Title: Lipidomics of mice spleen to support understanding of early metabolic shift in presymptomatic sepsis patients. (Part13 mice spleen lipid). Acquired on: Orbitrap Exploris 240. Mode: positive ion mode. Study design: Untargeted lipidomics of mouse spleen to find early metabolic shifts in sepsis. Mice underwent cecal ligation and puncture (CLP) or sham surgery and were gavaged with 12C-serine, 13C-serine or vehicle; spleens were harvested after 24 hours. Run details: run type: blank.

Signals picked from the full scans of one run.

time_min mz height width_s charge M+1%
13.30 817.724 5.2e5 3 - -
13.30 812.224 5.1e5 6 - -
13.30 794.209 5.0e5 9 - -
13.30 819.725 5.0e5 8 - -
13.30 790.706 5.0e5 10 - -
13.30 839.742 4.9e5 6 - -
13.30 785.917 4.8e5 7 - -
13.30 779.243 4.8e5 10 - -
13.30 368.425 4.8e5 27 - -
13.30 783.204 4.7e5 8 - -
13.30 767.899 4.5e5 9 - -
13.30 753.332 4.5e5 6 - -
13.30 814.349 4.4e5 9 - -
13.30 859.754 4.3e5 5 - -
13.30 759.670 4.3e5 6 - -
13.30 763.117 4.2e5 3 - -
13.30 808.845 4.2e5 9 - -
13.30 839.992 4.2e5 8 - -
13.30 764.897 4.2e5 7 - -
13.30 1140.343 4.1e5 10 - -
13.30 994.732 4.1e5 7 - -
13.30 821.852 4.1e5 9 - -
13.30 777.947 4.1e5 10 - -
13.30 814.479 3.9e5 13 - -
13.30 815.848 3.9e5 6 - -
13.30 863.389 3.8e5 3 - -
13.30 832.735 3.7e5 5 - -
13.30 857.882 3.6e5 7 - -
13.30 923.678 3.6e5 4 - -
13.30 863.633 3.6e5 12 - -
13.30 921.676 3.6e5 7 - -
13.30 793.917 3.4e5 11 - -
13.30 854.126 3.3e5 9 - -
13.30 797.468 3.3e5 7 - -
13.30 819.978 3.3e5 8 - -
13.30 849.002 3.3e5 5 - -
13.30 839.866 3.2e5 6 - -
13.30 769.677 3.2e5 7 - -
13.30 842.994 3.2e5 6 2 153
13.30 776.243 3.1e5 7 - -
13.30 854.503 3.0e5 9 - -
13.30 745.215 2.9e5 9 - -
13.30 868.888 2.9e5 6 - -
13.30 863.258 2.8e5 5 - -
13.30 496.421 2.7e5 22 - -
13.31 806.713 7.1e5 7 2 75
13.31 825.356 6.5e5 7 - -
13.31 817.605 6.5e5 13 - -
13.31 845.244 6.3e5 5 - -
13.31 764.674 6.2e5 6 - -
13.31 827.108 6.2e5 7 2 69
13.31 810.598 6.0e5 7 - -
13.31 792.137 5.9e5 6 - -
13.31 812.473 5.9e5 8 - -
13.31 848.625 5.8e5 9 2 63
13.31 782.577 5.8e5 9 - -
13.31 812.348 5.7e5 8 - -
13.31 775.908 5.6e5 5 - -
13.31 766.120 5.5e5 5 - -
13.31 806.969 5.5e5 8 - -
13.31 861.632 5.5e5 12 - -
13.31 892.660 5.4e5 10 - -
13.31 927.292 5.4e5 5 - -
13.31 939.099 5.4e5 5 - -
13.31 858.001 5.2e5 4 - -
13.31 792.584 5.2e5 11 - -
13.31 777.460 5.2e5 6 - -
13.31 769.568 5.2e5 10 - -
13.31 824.983 5.2e5 5 2 75
13.31 1154.853 5.1e5 8 - -
13.31 771.234 5.0e5 4 - -
13.31 809.928 5.0e5 5 - -
13.31 850.627 4.9e5 6 - -
13.31 772.454 4.9e5 7 - -
13.31 837.865 4.9e5 7 - -
13.31 763.007 4.7e5 7 - -
13.31 792.332 4.7e5 7 - -
13.31 832.487 4.7e5 9 - -
13.31 825.231 4.7e5 7 - -
13.31 748.440 4.7e5 8 - -
13.31 782.354 4.7e5 4 - -
13.31 783.452 4.6e5 13 - -
13.31 758.004 4.6e5 6 - -
13.31 1169.364 4.4e5 3 - -
13.31 737.215 4.4e5 10 - -
13.31 785.798 4.3e5 5 - -
13.31 856.253 4.0e5 5 - -
13.31 745.106 4.0e5 7 - -
13.31 866.885 4.0e5 8 - -
13.31 904.670 3.9e5 11 - -
13.31 1155.105 3.9e5 6 - -
13.31 789.023 3.9e5 3 - -
13.31 879.400 3.8e5 6 - -
13.31 793.803 3.8e5 4 - -
13.31 696.651 3.7e5 10 - -
13.31 1067.790 3.7e5 11 - -
13.31 768.011 3.6e5 5 - -
13.31 788.915 3.6e5 5 - -
13.31 784.955 3.6e5 6 - -
13.31 843.244 3.5e5 7 2 87
